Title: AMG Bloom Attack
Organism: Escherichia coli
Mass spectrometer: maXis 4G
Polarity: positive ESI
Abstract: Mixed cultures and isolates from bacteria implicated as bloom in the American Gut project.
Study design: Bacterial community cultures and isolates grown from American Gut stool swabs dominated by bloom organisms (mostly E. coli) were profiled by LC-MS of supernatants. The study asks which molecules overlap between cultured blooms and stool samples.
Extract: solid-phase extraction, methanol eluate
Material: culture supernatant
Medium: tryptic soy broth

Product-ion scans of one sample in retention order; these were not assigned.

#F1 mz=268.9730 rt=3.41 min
BEGIN PEAKS
268.9696 ... 999
240.9923 ... 684
195.0050 ... 309
195.9888 ... 249
250.9669 ... 170
168.0046 ... 138
166.9940 ... 117
194.9643 ... 111
180.9955 ... 86
222.9812 ... 85
139.9882 ... 75
242.9988 ... 71
184.9884 ... 70
241.9928 ... 70
211.0438 ... 57
192.9963 ... 56
196.9889 ... 56
223.9971 ... 54
END PEAKS

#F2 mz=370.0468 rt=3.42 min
BEGIN PEAKS
273.0140 ... 999
300.9958 ... 800
229.0530 ... 681
177.9819 ... 442
205.9646 ... 364
86.0572 ... 166
183.0684 ... 157
274.0166 ... 154
301.9998 ... 133
159.9798 ... 108
230.0559 ... 80
187.9612 ... 71
211.0507 ... 69
178.9824 ... 57
132.0447 ... 36
206.9666 ... 35
END PEAKS

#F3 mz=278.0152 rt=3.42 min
BEGIN PEAKS
120.0272 ... 999
166.0132 ... 352
85.0251 ... 140
167.0131 ... 69
103.0055 ... 59
121.0325 ... 55
232.0311 ... 50
148.9930 ... 35
END PEAKS

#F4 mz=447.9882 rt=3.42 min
BEGIN PEAKS
187.9879 ... 999
447.9914 ... 252
319.0017 ... 217
145.9951 ... 177
144.0157 ... 148
316.9758 ... 110
118.0122 ... 105
243.0037 ... 98
420.0038 ... 95
130.0071 ... 87
156.0143 ... 79
168.0067 ... 79
169.0022 ... 76
169.9889 ... 73
86.0572 ... 70
188.9883 ... 69
254.9972 ... 69
273.0200 ... 67
END PEAKS

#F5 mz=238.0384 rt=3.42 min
BEGIN PEAKS
238.0383 ... 999
178.0442 ... 906
136.0493 ... 167
148.0106 ... 165
120.0259 ... 98
108.0315 ... 88
95.0313 ... 82
130.0066 ... 82
181.0084 ... 82
109.0198 ... 77
162.9769 ... 77
198.0321 ... 77
126.0053 ... 75
220.0285 ... 75
125.9881 ... 70
180.0430 ... 70
162.0217 ... 64
148.0427 ... 62
END PEAKS

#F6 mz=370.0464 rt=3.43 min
BEGIN PEAKS
300.9946 ... 999
229.0522 ... 738
273.0141 ... 685
205.9640 ... 303
269.0154 ... 225
301.9978 ... 177
274.0144 ... 170
86.0574 ... 163
177.9812 ... 142
325.9467 ... 94
211.0511 ... 90
183.0664 ... 85
225.0550 ... 73
187.9634 ... 72
159.9808 ... 69
178.9883 ... 56
120.0292 ... 50
130.0036 ... 50
END PEAKS

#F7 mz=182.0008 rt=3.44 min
BEGIN PEAKS
181.9992 ... 999
163.9936 ... 251
127.0695 ... 221
86.0562 ... 204
153.0709 ... 187
123.0380 ... 179
155.0187 ... 179
136.0433 ... 149
164.0149 ... 145
107.0317 ... 140
93.0284 ... 136
98.0521 ... 132
147.0255 ... 132
124.0210 ... 128
138.0771 ... 123
180.0142 ... 123
122.9730 ... 119
100.0313 ... 115
END PEAKS

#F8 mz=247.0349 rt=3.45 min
BEGIN PEAKS
247.0339 ... 999
201.0512 ... 615
145.0107 ... 487
144.0045 ... 171
159.0215 ... 157
146.0146 ... 144
234.9975 ... 133
120.0268 ... 116
84.0415 ... 97
175.0070 ... 95
134.9970 ... 92
93.0279 ... 89
111.0674 ... 87
215.9823 ... 76
97.9444 ... 73
186.0313 ... 73
133.0172 ... 70
204.9923 ... 70
END PEAKS

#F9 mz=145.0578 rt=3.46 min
BEGIN PEAKS
145.0574 ... 999
89.0196 ... 574
103.0293 ... 272
75.0086 ... 80
83.0117 ... 59
97.0573 ... 56
83.0477 ... 43
97.0206 ... 42
101.0145 ... 42
87.0031 ... 34
125.0435 ... 23
104.0330 ... 22
109.0512 ... 19
127.0571 ... 19
END PEAKS

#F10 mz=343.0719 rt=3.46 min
BEGIN PEAKS
198.0609 ... 999
86.0578 ... 823
118.0339 ... 601
132.0428 ... 348
184.0535 ... 185
236.9959 ... 129
116.0178 ... 124
119.0340 ... 110
85.0270 ... 101
229.0542 ... 101
199.0622 ... 96
185.0541 ... 87
239.0065 ... 65
212.0453 ... 63
335.0005 ... 53
105.0206 ... 46
197.0097 ... 44
199.0207 ... 44
END PEAKS

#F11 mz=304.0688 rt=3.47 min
BEGIN PEAKS
304.0679 ... 999
248.0270 ... 119
204.9945 ... 94
302.0503 ... 72
261.0336 ... 68
176.0041 ... 67
208.0549 ... 55
109.0264 ... 44
177.0139 ... 33
276.0898 ... 26
302.0031 ... 24
244.0277 ... 23
257.0056 ... 21
190.0150 ... 19
145.0117 ... 19
244.0826 ... 19
118.0366 ... 17
103.0067 ... 17
END PEAKS

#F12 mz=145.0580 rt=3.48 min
BEGIN PEAKS
145.0578 ... 999
89.0197 ... 665
103.0292 ... 280
109.0523 ... 87
83.0129 ... 71
75.0106 ... 61
121.0325 ... 53
97.0549 ... 45
85.0249 ... 41
111.0331 ... 40
107.0218 ... 35
101.0113 ... 33
97.0226 ... 27
90.0220 ... 26
125.0403 ... 24
104.0323 ... 24
86.9993 ... 23
END PEAKS
